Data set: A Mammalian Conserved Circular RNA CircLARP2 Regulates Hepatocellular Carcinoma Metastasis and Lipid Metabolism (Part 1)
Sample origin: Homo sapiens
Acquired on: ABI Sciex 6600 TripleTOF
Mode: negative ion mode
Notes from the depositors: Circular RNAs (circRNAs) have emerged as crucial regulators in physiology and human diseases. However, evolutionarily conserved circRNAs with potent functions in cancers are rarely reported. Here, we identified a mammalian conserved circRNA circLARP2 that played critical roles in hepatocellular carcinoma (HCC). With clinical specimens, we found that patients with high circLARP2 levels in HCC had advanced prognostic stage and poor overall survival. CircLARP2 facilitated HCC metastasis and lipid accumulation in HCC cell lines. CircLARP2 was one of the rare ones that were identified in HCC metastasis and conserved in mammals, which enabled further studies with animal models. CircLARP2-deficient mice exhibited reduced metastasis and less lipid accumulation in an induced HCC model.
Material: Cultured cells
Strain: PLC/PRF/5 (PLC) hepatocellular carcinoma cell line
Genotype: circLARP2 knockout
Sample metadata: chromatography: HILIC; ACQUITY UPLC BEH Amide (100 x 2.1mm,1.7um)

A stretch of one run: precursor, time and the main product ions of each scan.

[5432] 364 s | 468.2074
(88.044 25)
(118.045 25)
(126.017 50)
(148.042 50)
(164.034 25)
(200.065 25)
(211.108 25)
(222.040 25)
(226.087 25)
(227.087 25)
(228.923 25)
(303.087 25)
(327.171 50)
(394.200 25)
(438.181 50)
(438.193 50)
(438.231 25)
(468.207 100)

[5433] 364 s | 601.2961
(281.117 8)
(298.120 4)
(315.170 4)
(322.143 4)
(363.102 4)
(426.158 4)
(426.175 4)
(438.190 4)
(468.243 4)
(557.209 4)
(557.265 40)
(557.302 4)
(558.254 4)
(599.400 4)
(601.293 100)

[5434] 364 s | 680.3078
(119.045 7)
(555.966 7)
(556.005 22)
(556.042 7)
(557.285 22)
(558.264 7)
(601.290 39)
(602.289 7)
(636.962 7)
(650.291 15)
(680.298 100)

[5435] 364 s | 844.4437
(200.053 50)
(555.989 50)
(557.249 50)
(679.045 50)
(680.276 100)
(680.320 100)
(680.357 50)
(681.321 50)
(703.058 50)
(739.013 50)

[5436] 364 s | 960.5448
(680.306 50)
(844.452 50)
(898.886 100)

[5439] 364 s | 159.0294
(41.002 20)
(59.012 100)
(60.993 20)
(61.990 40)
(99.925 40)
(114.943 20)

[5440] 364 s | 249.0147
(61.987 100)
(62.992 21)
(118.051 7)
(164.032 7)
(167.048 14)

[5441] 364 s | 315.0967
(59.010 15)
(61.988 30)
(72.995 15)
(78.962 59)
(152.996 44)
(171.003 100)
(214.048 15)
(241.057 15)
(271.050 15)

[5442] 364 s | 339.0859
(59.013 11)
(74.022 32)
(78.958 11)
(100.046 11)
(118.048 100)
(123.057 21)
(127.048 11)
(153.062 11)
(155.049 11)
(155.059 11)
(171.001 11)
(175.966 11)
(185.082 11)
(198.052 11)
(215.067 11)

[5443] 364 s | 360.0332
(59.012 50)
(74.027 50)
(78.956 50)
(89.025 50)
(115.040 50)
(118.052 100)
(141.015 100)
(219.071 50)
(241.092 100)
(316.126 50)

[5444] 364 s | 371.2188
(59.010 50)
(167.046 50)
(187.037 50)
(188.935 50)
(243.160 100)
(244.890 50)

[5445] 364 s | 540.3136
(113.035 28)
(371.219 14)
(376.902 14)
(382.270 14)
(426.254 28)
(426.271 43)
(522.290 28)
(522.306 14)
(523.260 28)
(523.279 14)
(523.299 14)
(540.310 100)

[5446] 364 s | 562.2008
(113.023 100)
(118.046 50)
(131.030 25)
(426.251 25)
(448.250 25)
(523.273 25)
(533.226 25)
(540.281 25)
(540.313 100)
(540.330 25)

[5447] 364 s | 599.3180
(193.095 100)
(597.430 50)

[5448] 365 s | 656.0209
(118.051 50)
(193.100 50)
(259.100 50)
(328.985 50)
(467.954 50)
(512.074 100)
(513.901 50)
(515.029 50)
(540.320 50)
(568.017 50)
(569.009 50)
(573.997 50)
(599.296 100)
(600.284 50)
(600.336 100)
(612.203 100)

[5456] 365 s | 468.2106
(59.014 25)
(71.014 25)
(114.055 25)
(118.055 25)
(126.016 25)
(127.054 25)
(128.035 25)
(154.043 25)
(195.050 50)
(211.106 50)
(224.103 50)
(226.074 25)
(260.016 25)
(281.110 25)
(303.048 25)
(323.172 50)
(438.187 50)
(468.209 100)

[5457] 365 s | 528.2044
(100.039 12)
(113.024 24)
(127.052 12)
(127.062 12)
(142.055 12)
(143.040 12)
(145.063 100)
(149.047 12)
(161.049 12)
(179.063 24)
(211.108 24)
(220.076 12)
(263.068 12)
(264.138 12)
(468.213 12)
(498.188 12)

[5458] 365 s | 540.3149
(113.036 40)
(145.060 27)
(145.094 27)
(179.049 13)
(227.115 40)
(329.228 13)
(355.190 13)
(376.905 13)
(382.276 13)
(426.265 100)
(522.287 27)
(523.270 27)
(523.299 27)

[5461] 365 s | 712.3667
(412.194 5)
(548.250 5)
(649.320 5)
(650.284 5)
(668.337 78)
(669.326 15)
(680.305 15)
(681.303 5)
(682.337 5)
(712.362 100)

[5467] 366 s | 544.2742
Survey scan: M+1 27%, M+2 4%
(88.041 5)
(89.021 3)
(89.030 3)
(100.043 8)
(118.049 5)
(119.034 5)
(127.094 8)
(145.057 3)
(158.096 5)
(171.080 100)
(172.070 3)
(300.163 13)
(392.166 8)
(392.177 5)
(500.251 71)
(501.248 8)
(501.266 5)
(544.279 66)

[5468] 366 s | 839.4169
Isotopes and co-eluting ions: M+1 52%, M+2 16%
(500.245 10)
(501.251 3)
(544.240 7)
(544.273 14)
(551.013 3)
(663.305 3)
(679.939 3)
(697.996 3)
(707.308 3)
(733.058 3)
(751.348 10)
(751.363 7)
(751.390 3)
(795.382 29)
(821.361 3)
(821.397 3)
(836.731 3)
(839.408 100)

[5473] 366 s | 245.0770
(43.001 2)
(61.990 4)
(74.025 100)
(78.959 3)
(100.022 23)
(104.040 47)
(118.048 36)
(126.020 4)
(144.048 5)
(152.993 2)

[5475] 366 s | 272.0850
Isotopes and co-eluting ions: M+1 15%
(41.997 15)
(61.987 15)
(74.022 61)
(74.031 31)
(92.047 15)
(104.034 100)
(109.039 31)
(118.049 15)
(127.052 100)
(128.032 31)
(136.028 15)
(145.065 84)
(177.105 31)

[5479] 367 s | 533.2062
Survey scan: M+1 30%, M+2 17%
(100.040 4)
(171.069 12)
(171.083 20)
(200.055 4)
(294.084 4)
(392.166 100)
(393.171 4)
(414.128 8)
(414.139 8)
(414.171 8)

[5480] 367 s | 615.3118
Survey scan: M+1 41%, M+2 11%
(154.165 4)
(171.074 4)
(371.195 4)
(371.211 4)
(392.155 12)
(482.229 4)
(571.277 22)
(571.351 4)
(572.258 4)
(572.278 8)
(615.314 100)

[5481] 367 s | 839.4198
(571.270 9)
(615.314 18)
(615.374 4)
(708.324 4)
(751.321 4)
(751.375 4)
(752.361 4)
(777.967 4)
(795.366 22)
(795.430 18)
(796.401 13)
(836.764 4)
(839.416 100)

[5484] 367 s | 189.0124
(41.996 2)
(45.995 2)
(59.987 5)
(61.990 100)
(74.023 10)
(82.028 2)
(82.975 7)
(87.041 2)
(101.070 2)
(104.038 7)

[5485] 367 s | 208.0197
(61.990 100)
(91.021 50)
(121.034 50)

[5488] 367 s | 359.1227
(59.013 100)
(74.026 67)
(87.010 33)
(185.067 33)
(255.067 33)
(271.071 33)
(272.087 100)
(298.103 33)
(315.205 33)

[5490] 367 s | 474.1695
(59.011 20)
(100.042 60)
(101.028 40)
(112.038 20)
(119.031 40)
(153.102 20)
(171.082 40)
(171.091 20)
(172.105 20)
(197.096 100)
(294.101 20)
(294.906 20)
(323.953 20)
(369.200 20)
(372.138 20)
(392.163 60)
(414.239 20)
(418.184 20)

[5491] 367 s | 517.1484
(72.987 16)
(72.996 49)
(104.034 16)
(119.036 16)
(131.046 33)
(161.042 16)
(175.071 100)
(270.941 16)
(281.082 16)

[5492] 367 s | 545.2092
(101.022 33)
(175.069 67)
(175.078 33)
(197.098 100)
(203.103 67)
(385.061 67)
(388.194 33)
(418.178 100)
(440.148 67)
(501.254 100)

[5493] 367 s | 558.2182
(74.027 50)
(131.041 50)
(175.065 100)
(186.035 25)
(231.054 25)
(418.178 50)

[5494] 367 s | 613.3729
(131.045 25)
(175.076 100)
(409.992 50)
(418.198 25)
(425.966 25)
(552.023 25)
(595.364 25)
(613.368 75)

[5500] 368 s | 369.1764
(59.015 100)
(113.074 50)
(114.047 50)
(153.073 100)
(188.935 100)
(195.046 50)
(204.963 50)
(270.948 50)
(281.166 100)
(282.162 50)
(325.158 50)

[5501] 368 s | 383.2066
(41.015 50)
(99.006 50)
(113.032 50)
(114.055 50)
(128.033 50)
(136.046 50)
(153.076 50)
(154.062 50)
(155.037 50)
(177.038 100)
(270.151 50)
(297.220 50)
(321.049 100)
(321.064 100)
(325.146 50)
(341.205 50)

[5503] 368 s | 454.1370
(104.037 100)
(105.018 33)
(145.094 33)
(285.020 33)

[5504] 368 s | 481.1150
(71.012 50)
(104.034 100)
(113.024 50)
(161.044 50)
(321.059 50)

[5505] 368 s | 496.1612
(154.062 100)
(223.009 25)
(326.020 25)

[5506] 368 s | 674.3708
(104.025 20)
(200.057 60)
(290.081 40)
(630.327 20)
(674.370 100)

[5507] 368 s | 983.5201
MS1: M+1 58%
(630.327 2)
(674.359 5)
(895.868 2)
(924.148 2)
(983.512 100)

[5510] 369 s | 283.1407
(61.987 20)
(104.033 20)
(118.046 20)
(151.106 100)
(154.063 20)

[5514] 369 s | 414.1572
(72.994 50)
(75.009 25)
(100.039 25)
(114.057 50)
(115.052 25)
(128.041 50)
(145.063 25)
(172.075 100)
(202.083 75)
(211.065 25)
(384.190 25)

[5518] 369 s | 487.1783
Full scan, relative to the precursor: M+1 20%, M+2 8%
(59.012 4)
(71.013 4)
(74.025 6)
(89.022 29)
(101.025 6)
(104.037 64)
(113.021 8)
(119.034 42)
(127.056 4)
(142.053 6)
(143.036 4)
(145.063 19)
(161.046 10)
(179.055 100)
(202.073 4)
(221.063 4)
(263.070 6)
(321.054 6)

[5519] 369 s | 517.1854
(72.991 24)
(87.011 8)
(89.024 16)
(100.039 16)
(101.023 8)
(104.038 32)
(113.020 16)
(113.032 8)
(119.034 24)
(131.041 16)
(145.052 8)
(145.063 24)
(161.039 8)
(175.072 100)
(179.049 24)
(195.107 8)
(263.073 16)
(473.258 16)

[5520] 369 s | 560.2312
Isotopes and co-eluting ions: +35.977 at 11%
(61.987 50)
(118.043 50)
(119.037 50)
(131.048 100)
(141.017 50)
(143.041 50)
(175.067 100)
(175.078 100)
(201.047 50)
(290.100 50)
(296.165 50)
(371.154 100)
(392.155 50)
(401.171 50)
(414.142 50)
(498.178 50)
(516.180 50)
(516.206 50)

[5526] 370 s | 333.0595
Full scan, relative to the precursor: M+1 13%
(48.977 2)
(61.983 2)
(74.022 4)
(78.958 50)
(96.967 6)
(118.058 2)
(153.000 10)
(155.044 2)
(165.040 4)
(171.004 100)
(181.052 2)
(187.047 2)
(188.929 2)
(193.054 2)
(204.087 2)
(207.077 4)
(213.019 2)
(241.011 2)

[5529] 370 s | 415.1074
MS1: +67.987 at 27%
(61.988 45)
(72.992 100)
(78.959 15)
(101.025 15)
(104.033 15)
(113.032 60)
(118.058 30)
(119.033 15)
(128.030 15)
(131.037 15)
(137.041 15)
(172.072 45)
(173.080 30)
(183.071 30)
(188.943 30)
(203.077 15)
(258.187 15)
(270.941 30)

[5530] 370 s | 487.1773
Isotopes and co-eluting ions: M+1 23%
(59.015 6)
(71.012 6)
(74.026 4)
(83.021 4)
(89.023 23)
(101.026 6)
(104.033 81)
(113.021 8)
(119.031 25)
(127.053 4)
(143.033 10)
(145.065 23)
(161.048 6)
(179.055 100)
(221.063 8)
(262.092 6)
(263.073 8)
(321.047 6)

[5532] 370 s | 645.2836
(259.091 4)
(384.143 4)
(456.199 4)
(469.186 4)
(520.019 4)
(571.250 8)
(601.207 4)
(601.262 12)
(615.249 4)
(615.280 12)
(615.294 4)
(627.300 12)
(627.325 12)
(628.293 4)
(628.328 4)
(645.288 100)

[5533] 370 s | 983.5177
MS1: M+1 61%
(469.207 4)
(627.303 4)
(645.266 8)
(645.291 19)
(646.305 4)
(924.089 4)
(953.519 4)
(980.385 4)
(983.525 100)

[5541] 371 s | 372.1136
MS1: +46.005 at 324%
(59.011 6)
(61.988 6)
(78.959 6)
(113.036 11)
(114.008 6)
(125.047 100)
(126.028 6)
(131.046 6)
(145.094 6)
(151.104 11)
(155.045 6)
(177.030 6)
(188.939 6)
(200.052 6)
(204.911 6)
(222.059 6)
(223.044 6)
(240.070 17)

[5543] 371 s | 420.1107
(59.016 67)
(89.026 100)
(100.037 67)
(101.022 33)
(113.021 67)
(113.030 33)
(119.034 100)
(125.036 33)
(143.033 33)
(161.040 33)
(171.996 33)
(179.059 100)
(181.061 33)
(197.025 67)
(212.067 33)
(263.082 67)
(287.092 67)
(321.051 67)

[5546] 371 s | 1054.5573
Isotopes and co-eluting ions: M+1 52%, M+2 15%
(175.074 1)
(1024.564 1)
(1051.209 1)
(1051.245 1)
(1054.546 100)

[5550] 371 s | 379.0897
(59.013 100)
(78.962 50)
(89.025 100)
(113.023 100)
(119.037 100)
(127.084 50)
(145.097 50)
(151.096 100)
(152.994 50)
(154.067 50)
(161.042 50)
(224.105 50)
(247.061 50)
(294.074 50)
(299.134 50)
(335.092 50)
(335.105 50)
(343.105 50)

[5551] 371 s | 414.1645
(59.015 40)
(72.013 20)
(72.999 40)
(96.013 40)
(107.016 20)
(114.059 20)
(128.036 40)
(130.063 20)
(145.096 40)
(153.027 40)
(154.067 40)
(172.072 100)
(173.059 20)
(173.076 20)
(174.981 20)
(202.075 40)
(202.091 60)
(414.159 40)

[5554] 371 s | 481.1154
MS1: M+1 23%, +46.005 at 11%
(71.012 25)
(85.030 25)
(89.021 25)
(113.023 100)
(131.033 50)
(149.040 25)
(149.052 50)
(152.996 25)
(161.046 75)
(194.033 25)
(197.015 25)
(200.050 25)
(479.160 25)

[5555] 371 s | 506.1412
(61.990 100)
(62.990 4)
(71.011 4)
(89.029 4)
(113.023 21)
(113.035 7)
(131.036 4)
(143.041 4)
(161.049 7)
(164.037 47)
(165.039 4)
(179.055 7)
(296.975 4)
(365.010 4)
(365.193 4)
(371.157 4)
(408.954 4)
(445.153 4)

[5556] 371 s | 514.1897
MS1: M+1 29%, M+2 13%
(101.021 20)
(113.035 60)
(119.027 20)
(131.046 100)
(161.046 60)
(164.036 60)
(164.041 20)
(179.044 20)
(179.061 60)
(281.086 20)

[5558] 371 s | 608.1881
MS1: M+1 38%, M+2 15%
(71.011 16)
(85.031 16)
(104.037 48)
(113.024 100)
(131.032 48)
(149.033 16)
(149.042 16)
(161.044 64)
(164.043 80)
(186.028 16)
(281.079 16)
(416.020 16)
(510.028 16)
(548.035 16)

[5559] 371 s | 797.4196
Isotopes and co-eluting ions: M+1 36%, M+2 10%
(113.023 1)
(164.030 1)
(678.331 1)
(767.420 2)
(794.875 1)
(794.918 2)
(797.416 100)

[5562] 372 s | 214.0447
(72.999 55)
(74.027 100)
(78.949 18)
(78.958 91)
(78.964 37)
(80.966 18)
(114.026 18)
(118.054 37)
(140.004 18)
(145.094 37)

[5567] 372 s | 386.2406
(101.025 67)
(101.069 33)
(104.034 100)
(113.072 33)
(114.048 33)
(127.049 33)
(130.059 33)
(144.116 67)
(145.060 33)
(152.988 33)
(166.085 33)
(204.895 33)
(242.079 67)
(281.161 33)
(342.244 33)

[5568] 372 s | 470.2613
(104.027 50)
(145.067 100)
(152.998 50)
(209.128 50)
(297.232 50)
(329.202 50)
(343.209 50)
(386.228 50)
(396.247 50)
(440.239 50)

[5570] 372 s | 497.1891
(131.041 33)
(154.055 33)
(155.054 33)
(179.046 33)
(179.076 33)
(180.062 100)
(242.077 33)
(276.091 33)
(276.920 33)
(377.133 33)
(437.187 33)

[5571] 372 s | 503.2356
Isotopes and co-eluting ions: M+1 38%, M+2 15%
(59.012 20)
(71.013 20)
(78.957 20)
(85.029 20)
(89.020 20)
(101.018 20)
(113.021 60)
(114.054 60)
(119.028 20)
(131.025 20)
(149.042 20)
(167.086 40)
(169.068 40)
(183.042 40)
(195.044 60)
(282.152 40)
(410.897 40)
(503.228 100)

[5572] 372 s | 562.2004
(89.018 20)
(113.021 100)
(118.052 80)
(118.058 20)
(131.036 80)
(149.037 60)
(161.046 60)
(167.086 20)
(195.048 20)
(281.067 20)
(503.234 40)

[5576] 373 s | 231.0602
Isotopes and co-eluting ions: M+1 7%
(74.025 92)
(104.035 100)

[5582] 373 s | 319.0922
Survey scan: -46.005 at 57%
(59.013 8)
(60.989 2)
(61.990 23)
(78.959 23)
(125.000 3)
(152.996 23)
(165.036 2)
(168.044 72)
(171.006 8)
(172.005 2)
(242.077 100)

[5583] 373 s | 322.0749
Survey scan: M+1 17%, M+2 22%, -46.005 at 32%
(57.032 3)
(61.989 3)
(71.012 3)
(75.011 32)
(78.956 3)
(87.008 3)
(87.041 3)
(89.018 7)
(99.011 7)
(129.016 7)
(135.030 10)
(159.025 7)
(168.039 7)
(168.050 10)
(171.004 7)
(177.041 17)
(195.050 100)
(242.075 14)

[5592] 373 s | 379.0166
(74.025 14)
(78.958 17)
(110.983 3)
(118.049 100)
(152.995 3)
(171.003 20)
(177.038 3)
(185.019 14)
(242.084 11)
(292.059 3)
(294.072 3)
(335.102 3)

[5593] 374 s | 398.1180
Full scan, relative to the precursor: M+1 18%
(59.013 100)
(78.958 3)
(141.017 77)
(171.004 3)
(185.015 3)
(242.077 11)

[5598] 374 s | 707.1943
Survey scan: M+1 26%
(78.961 7)
(110.034 7)
(134.047 15)
(171.003 7)
(242.077 11)
(304.027 11)
(346.034 7)
(346.063 11)
(346.992 7)
(365.003 52)
(379.011 41)
(391.012 7)
(436.069 7)
(436.089 7)
(450.088 100)
(460.085 15)
(571.133 67)
(572.120 7)

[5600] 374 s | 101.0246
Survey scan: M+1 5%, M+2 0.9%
(41.010 100)
